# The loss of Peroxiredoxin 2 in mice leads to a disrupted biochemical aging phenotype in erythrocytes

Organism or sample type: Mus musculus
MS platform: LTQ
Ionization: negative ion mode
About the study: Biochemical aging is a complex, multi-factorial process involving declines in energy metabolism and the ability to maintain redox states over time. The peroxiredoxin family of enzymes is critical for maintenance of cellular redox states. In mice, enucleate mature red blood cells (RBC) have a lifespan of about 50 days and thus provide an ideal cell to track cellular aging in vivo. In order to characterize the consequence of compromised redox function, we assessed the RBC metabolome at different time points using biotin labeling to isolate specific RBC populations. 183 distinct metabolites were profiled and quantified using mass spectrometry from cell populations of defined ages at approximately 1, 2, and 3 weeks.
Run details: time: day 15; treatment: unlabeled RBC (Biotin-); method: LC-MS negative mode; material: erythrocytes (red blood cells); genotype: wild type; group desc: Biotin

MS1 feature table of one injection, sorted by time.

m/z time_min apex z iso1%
837.3 5.63 6.4e3 - -
682.7 5.63 5.1e3 - -
462.4 5.63 4.0e3 - -
700.6 5.63 3.9e3 - -
780.4 5.63 3.8e3 - -
326.4 5.64 1.1e4 - -
408.5 5.64 6.5e3 - -
693.0 5.64 6.0e3 - -
203.1 5.64 5.7e3 - -
492.6 5.64 5.2e3 - -
572.0 5.64 3.7e3 - -
888.4 5.64 1.1e4 - -
604.6 5.64 1.1e4 1 30
763.3 5.64 1.1e4 - -
878.1 5.64 9.8e3 - -
153.2 5.64 9.7e3 - -
421.3 5.64 8.7e3 - -
818.5 5.64 7.8e3 - -
505.5 5.64 7.7e3 - -
535.4 5.64 6.2e3 - -
734.5 5.64 4.4e3 - -
598.0 5.64 3.2e3 - -
381.2 5.65 1.3e4 - -
407.5 5.65 1.3e4 - -
629.1 5.65 1.1e4 1 55
393.0 5.65 8.8e3 - -
323.1 5.65 8.3e3 - -
606.7 5.65 8.3e3 - -
111.1 5.65 6.6e3 - -
495.5 5.65 4.9e3 - -
176.1 5.65 4.8e3 - -
885.7 5.65 4.2e3 - -
932.2 5.65 3.2e3 - -
258.9 5.66 9.7e3 - -
890.0 5.66 8.8e3 - -
420.5 5.66 7.8e3 - -
569.6 5.66 7.3e3 - -
354.5 5.66 6.4e3 - -
680.4 5.66 5.1e3 - -
456.4 5.66 5.0e3 - -
429.3 5.66 4.9e3 - -
643.3 5.66 4.8e3 - -
612.4 5.66 4.4e3 - -
401.4 5.66 4.3e3 - -
340.3 5.66 4.2e3 - -
264.4 5.66 3.6e3 - -
554.0 5.66 3.0e3 - -
431.7 5.66 2.7e3 - -
538.6 5.66 1.0e4 - -
537.7 5.66 8.1e3 - -
463.5 5.66 7.5e3 - -
605.8 5.66 6.9e3 - -
414.4 5.66 5.5e3 - -
287.4 5.66 5.4e3 - -
842.3 5.66 5.3e3 - -
679.1 5.66 4.5e3 - -
520.7 5.66 4.4e3 - -
289.2 5.66 4.0e3 - -
653.4 5.66 3.8e3 - -
739.0 5.66 3.2e3 - -
398.7 5.67 1.1e4 - -
222.2 5.67 1.0e4 - -
902.7 5.67 7.5e3 - -
197.2 5.67 6.5e3 - -
655.9 5.67 6.2e3 - -
878.6 5.67 5.3e3 - -
750.6 5.67 4.4e3 - -
432.7 5.67 3.9e3 - -
202.4 5.67 3.6e3 - -
247.1 5.67 3.5e3 - -
733.5 5.67 3.2e3 - -
349.3 5.68 1.1e4 - -
526.3 5.68 1.0e4 - -
354.8 5.68 8.9e3 - -
418.4 5.68 7.8e3 - -
132.4 5.68 6.9e3 - -
508.2 5.68 5.5e3 - -
564.6 5.68 5.4e3 - -
685.1 5.68 4.8e3 - -
368.3 5.68 4.4e3 - -
142.2 5.68 3.2e3 - -
823.3 5.68 3.1e3 - -
359.3 5.68 1.2e4 - -
291.3 5.68 7.5e3 - -
464.4 5.68 6.4e3 - -
441.3 5.68 6.3e3 - -
886.0 5.68 5.3e3 - -
669.2 5.68 4.7e3 - -
655.4 5.68 4.2e3 - -
555.8 5.68 4.1e3 - -
390.6 5.68 4.0e3 - -
393.9 5.68 3.8e3 - -
140.2 5.68 3.0e3 - -
274.2 5.68 2.3e3 - -
452.4 5.69 1.3e4 - -
441.6 5.69 1.3e4 - -
793.6 5.69 1.1e4 - -
654.9 5.69 1.0e4 - -
527.3 5.69 9.3e3 - -
136.2 5.69 8.0e3 - -
667.2 5.69 7.9e3 - -
442.6 5.69 7.3e3 - -
410.4 5.69 5.6e3 - -
678.7 5.69 3.9e3 - -
688.7 5.69 3.1e3 - -
640.8 5.69 3.1e3 - -
306.3 5.69 2.8e3 - -
379.3 5.70 1.2e4 - -
515.8 5.70 9.1e3 - -
369.3 5.70 8.4e3 - -
263.3 5.70 6.2e3 - -
681.9 5.70 5.9e3 - -
869.3 5.70 4.5e3 - -
376.2 5.70 4.2e3 - -
485.3 5.70 4.1e3 - -
661.9 5.70 4.0e3 - -
457.6 5.70 4.0e3 - -
439.6 5.70 3.6e3 - -
553.1 5.70 3.4e3 - -
885.1 5.70 5.9e3 - -
425.4 5.70 5.4e3 - -
360.5 5.70 4.7e3 - -
512.5 5.70 4.4e3 - -
545.4 5.70 3.3e3 - -
715.6 5.70 2.6e3 - -
262.5 5.70 2.1e3 - -
857.3 5.71 7.7e3 - -
709.6 5.71 6.3e3 - -
507.4 5.71 5.6e3 - -
394.5 5.71 5.3e3 - -
240.3 5.71 4.6e3 - -
362.9 5.71 4.4e3 - -
694.9 5.71 4.3e3 - -
342.4 5.71 4.2e3 - -
202.3 5.71 4.1e3 - -
632.5 5.71 3.0e3 - -
474.6 5.72 1.0e4 - -
327.4 5.72 8.5e3 - -
471.4 5.72 7.1e3 - -
398.4 5.72 6.1e3 - -
555.5 5.72 5.8e3 - -
465.4 5.72 4.9e3 - -
308.5 5.72 4.6e3 - -
645.8 5.72 4.1e3 - -
482.5 5.72 3.9e3 - -
534.7 5.72 3.6e3 - -
516.4 5.72 2.7e3 - -
644.6 5.72 2.4e3 - -
432.3 5.72 2.0e3 - -
423.3 5.73 1.2e4 - -
456.8 5.73 5.7e3 - -
593.7 5.73 4.4e3 - -
742.6 5.73 4.3e3 - -
642.3 5.73 4.0e3 - -
811.3 5.73 3.6e3 1 55
196.2 5.73 3.6e3 - -
701.6 5.73 3.5e3 - -
169.2 5.73 9.0e3 - -
858.0 5.73 7.9e3 - -
138.2 5.73 7.3e3 - -
402.0 5.73 7.0e3 - -
400.9 5.73 6.2e3 - -
370.5 5.73 6.1e3 - -
732.6 5.73 5.2e3 - -
426.5 5.73 5.2e3 - -
226.2 5.73 4.8e3 - -
461.4 5.73 3.9e3 - -
472.4 5.73 3.9e3 - -
577.6 5.73 3.3e3 - -
324.5 5.73 3.1e3 - -
591.5 5.73 2.5e3 - -
480.3 5.74 7.6e3 - -
506.9 5.74 6.7e3 - -
315.4 5.74 6.5e3 - -
708.6 5.74 4.5e3 - -
710.5 5.74 4.1e3 - -
449.4 5.74 3.8e3 - -
829.7 5.74 3.8e3 - -
439.3 5.74 3.7e3 - -
707.3 5.74 2.4e3 - -
773.6 5.74 1.1e4 - -
723.4 5.74 8.5e3 - -
788.9 5.74 7.3e3 - -
188.3 5.74 6.1e3 - -
160.3 5.74 6.0e3 - -
267.3 5.74 5.4e3 - -
422.4 5.74 4.2e3 - -
677.5 5.74 4.2e3 - -
204.2 5.74 3.5e3 - -
567.9 5.74 3.3e3 - -
322.3 5.74 2.5e3 - -
779.0 5.75 8.6e3 - -
817.7 5.75 7.5e3 - -
666.8 5.75 7.4e3 - -
849.3 5.75 6.8e3 - -
638.6 5.75 5.4e3 - -
400.4 5.75 4.9e3 - -
337.4 5.75 4.6e3 - -
554.1 5.75 3.8e3 - -
838.5 5.75 3.1e3 - -
523.4 5.75 2.3e3 - -
659.6 5.76 8.3e3 - -
294.3 5.76 7.8e3 - -
436.5 5.76 7.0e3 - -
611.5 5.76 6.9e3 - -
235.3 5.76 6.0e3 - -
741.6 5.76 5.7e3 - -
437.5 5.76 4.1e3 - -
676.8 5.76 3.7e3 - -
432.8 5.76 3.6e3 - -
508.6 5.76 3.2e3 - -
453.3 5.77 1.1e4 - -
604.5 5.77 9.2e3 - -
888.1 5.77 8.3e3 - -
354.7 5.77 7.9e3 - -
666.3 5.77 7.6e3 - -
807.2 5.77 7.2e3 - -
653.1 5.77 6.7e3 - -
521.6 5.77 6.1e3 - -
393.6 5.77 6.0e3 - -
797.2 5.77 4.2e3 - -
693.0 5.77 3.8e3 - -
578.8 5.77 3.5e3 - -
502.8 5.77 2.5e3 - -
612.2 5.77 2.3e3 - -
464.6 5.77 1.0e4 - -
399.3 5.77 9.9e3 - -
845.3 5.77 9.1e3 - -
358.3 5.77 6.9e3 - -
792.5 5.77 6.8e3 - -
869.2 5.77 6.2e3 1 88
610.6 5.77 5.3e3 - -
639.5 5.77 5.3e3 - -
441.4 5.77 5.3e3 - -
765.0 5.77 5.2e3 - -
878.8 5.77 4.7e3 - -
218.2 5.77 3.7e3 - -
641.6 5.77 3.5e3 - -
668.3 5.78 1.2e4 - -
498.1 5.78 1.1e4 1 43
863.1 5.78 8.7e3 1 46
467.4 5.78 7.9e3 - -
665.8 5.78 7.1e3 - -
596.4 5.78 6.6e3 - -
456.5 5.78 5.9e3 - -
695.4 5.78 5.8e3 - -
749.6 5.78 5.1e3 - -
377.5 5.78 4.6e3 - -
855.5 5.78 3.7e3 - -
156.2 5.78 3.6e3 - -
803.5 5.78 3.5e3 - -
582.3 5.78 2.7e3 - -
881.6 5.79 1.2e4 - -
740.5 5.79 1.2e4 - -
857.7 5.79 1.1e4 - -
270.3 5.79 7.9e3 - -
258.3 5.79 6.1e3 - -
655.5 5.79 6.0e3 - -
645.6 5.79 5.2e3 - -
534.7 5.79 4.9e3 - -
497.0 5.79 4.8e3 - -
681.3 5.79 4.5e3 - -
522.5 5.79 4.3e3 - -
541.6 5.79 2.9e3 - -
689.1 5.79 2.6e3 - -
387.3 5.79 2.4e3 - -
561.6 5.79 9.8e3 1 37
653.7 5.79 6.8e3 - -
259.1 5.79 6.2e3 - -
140.3 5.79 4.3e3 - -
196.2 5.79 4.2e3 - -
457.3 5.79 3.1e3 - -
624.7 5.79 2.9e3 - -
450.6 5.79 2.6e3 - -
247.2 5.79 2.5e3 - -
880.3 5.79 2.3e3 - -
858.9 5.80 1.2e4 - -
779.2 5.80 7.9e3 - -
410.7 5.80 7.1e3 - -
709.6 5.80 6.4e3 - -
400.1 5.80 6.0e3 - -
395.2 5.80 6.0e3 - -
237.2 5.80 4.5e3 - -
677.7 5.80 4.4e3 - -
385.4 5.80 3.1e3 - -
612.7 5.80 2.7e3 - -
667.6 5.81 7.4e3 - -
638.3 5.81 7.1e3 - -
690.6 5.81 7.0e3 - -
587.5 5.81 5.3e3 - -
596.9 5.81 4.6e3 - -
384.5 5.81 4.0e3 - -
226.3 5.81 3.9e3 - -
905.7 5.81 3.5e3 - -
571.2 5.81 3.1e3 - -
454.5 5.81 2.6e3 - -
668.6 5.81 1.3e4 - -
496.4 5.81 9.5e3 - -
234.2 5.81 6.5e3 - -
128.2 5.81 6.2e3 - -
497.3 5.81 5.7e3 - -
425.4 5.81 5.7e3 - -
597.5 5.81 5.6e3 - -
824.4 5.81 4.0e3 - -
798.5 5.81 4.0e3 - -
389.1 5.81 3.7e3 - -
687.9 5.81 3.5e3 - -
578.1 5.81 3.3e3 - -
654.5 5.82 1.2e4 - -
233.2 5.82 9.4e3 - -
324.9 5.82 9.3e3 - -
868.2 5.82 8.1e3 - -
659.6 5.82 8.0e3 - -
201.2 5.82 7.4e3 - -
396.9 5.82 5.8e3 - -
804.4 5.82 5.4e3 - -
231.1 5.82 5.4e3 - -
765.3 5.82 5.4e3 - -
638.8 5.82 5.4e3 - -
574.5 5.82 4.8e3 - -
504.7 5.82 3.9e3 - -
839.1 5.82 3.6e3 - -
361.3 5.82 3.5e3 - -
390.8 5.82 2.7e3 - -
793.7 5.83 1.2e4 - -
443.0 5.83 7.8e3 - -
114.2 5.83 7.0e3 - -
451.4 5.83 6.4e3 - -
482.6 5.83 6.3e3 - -
374.6 5.83 5.5e3 - -
412.7 5.83 5.5e3 - -
655.8 5.83 4.6e3 - -
651.8 5.83 4.0e3 - -
901.7 5.83 3.3e3 - -
564.5 5.84 1.2e4 1 49
786.5 5.84 1.2e4 1 63
282.4 5.84 1.1e4 - -
843.9 5.84 1.1e4 - -
212.2 5.84 9.4e3 - -
442.4 5.84 7.9e3 - -
877.7 5.84 7.7e3 - -
141.2 5.84 7.7e3 - -
720.6 5.84 6.4e3 - -
694.6 5.84 5.5e3 - -
323.4 5.84 4.8e3 - -
661.8 5.84 4.1e3 - -
724.3 5.84 3.5e3 - -
735.6 5.84 3.5e3 - -
224.2 5.84 2.9e3 - -
698.5 5.84 2.7e3 - -
703.8 5.84 2.4e3 - -
392.6 5.84 1.1e4 - -
779.0 5.84 1.0e4 - -
313.3 5.84 1.0e4 - -
579.3 5.84 7.8e3 - -
647.7 5.84 7.5e3 - -
889.8 5.84 6.0e3 - -
375.3 5.84 5.7e3 - -
669.5 5.84 5.5e3 - -
632.7 5.84 4.9e3 - -
689.0 5.84 4.3e3 - -
386.4 5.84 4.3e3 - -
805.4 5.84 4.3e3 - -
388.7 5.84 3.3e3 - -
869.3 5.84 2.9e3 - -
592.5 5.85 1.0e4 - -
420.4 5.85 9.7e3 - -
242.3 5.85 6.8e3 - -
398.4 5.85 6.3e3 - -
416.7 5.85 5.7e3 - -
111.1 5.85 5.4e3 - -
210.1 5.85 5.2e3 - -
722.4 5.85 5.0e3 - -
371.5 5.85 5.0e3 - -
433.5 5.85 4.2e3 - -
450.8 5.85 4.1e3 - -
429.6 5.85 2.5e3 - -
794.4 5.86 1.3e4 - -
662.8 5.86 9.0e3 - -
746.5 5.86 7.6e3 - -
747.5 5.86 7.1e3 - -
400.6 5.86 6.9e3 - -
618.5 5.86 5.4e3 - -
731.6 5.86 5.3e3 - -
710.1 5.86 4.7e3 - -
623.7 5.86 4.6e3 - -
204.2 5.86 3.0e3 - -
781.2 5.86 2.3e3 - -
308.3 5.86 2.3e3 - -
328.7 5.86 1.1e4 - -
314.4 5.86 6.4e3 - -
690.9 5.86 6.1e3 - -
208.2 5.86 5.0e3 - -
818.8 5.86 4.0e3 - -
750.6 5.86 3.9e3 - -
609.6 5.86 3.8e3 - -
607.4 5.86 3.7e3 - -
742.5 5.86 3.5e3 - -
466.5 5.86 3.2e3 - -
703.3 5.86 2.6e3 - -
